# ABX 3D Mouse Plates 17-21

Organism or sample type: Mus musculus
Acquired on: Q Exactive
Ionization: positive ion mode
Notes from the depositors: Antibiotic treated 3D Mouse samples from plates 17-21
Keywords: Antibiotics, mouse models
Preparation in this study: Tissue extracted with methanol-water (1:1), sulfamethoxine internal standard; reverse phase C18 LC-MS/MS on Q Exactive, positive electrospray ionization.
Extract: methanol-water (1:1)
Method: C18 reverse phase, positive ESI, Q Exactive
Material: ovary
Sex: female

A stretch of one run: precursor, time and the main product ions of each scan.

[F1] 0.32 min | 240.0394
84.0444:106 84.0812:406 86.0964:146 120.0113:140 151.9838:419 181.9806:136 184.0123:217 186.9674:203 194.0449:142 197.9525:414 199.9903:149 214.9549:154 220.8664:114 240.0395:999

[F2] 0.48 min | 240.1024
58.8918:20 181.0491:27 203.0143:26 240.1023:999

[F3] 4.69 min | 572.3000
53.0520:37 57.0116:43 58.0583:48 86.0966:364 146.9824:560 223.0413:54 389.2303:999 390.2367:67 513.2247:83 572.3007:68

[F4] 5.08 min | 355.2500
93.0700:29 210.7836:23 294.2436:118 295.2447:32 355.2453:999

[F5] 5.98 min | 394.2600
79.0142:24 277.0221:24 331.9623:25 394.2644:999

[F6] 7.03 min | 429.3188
86.0961:16 157.8058:17 184.0738:101 311.2946:29 429.3192:999

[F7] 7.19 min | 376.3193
107.0616:22 113.9087:21 317.7717:21 376.3192:999

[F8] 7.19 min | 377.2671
56.0804:43 377.2674:999

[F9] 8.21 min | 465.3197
69.0705:93 81.0701:75 86.0967:83 95.0862:69 109.1015:102 127.0548:71 151.8384:70 181.0841:121 184.0735:239 285.2430:80 288.8426:63 465.3167:999

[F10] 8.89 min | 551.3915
71.0862:99 77.9577:68 239.1263:312 268.2670:74 551.3929:999

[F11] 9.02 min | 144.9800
62.9295:188 103.9557:118 121.9662:999 144.9823:37

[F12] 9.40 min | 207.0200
113.9638:23 115.9642:999 116.9725:50 133.9747:242 156.9913:32 165.9910:68 184.0019:133

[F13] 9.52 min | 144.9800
62.9296:165 103.9558:121 121.9664:999 144.9824:36

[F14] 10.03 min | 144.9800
62.9296:179 103.9557:135 121.9664:999 144.9821:32
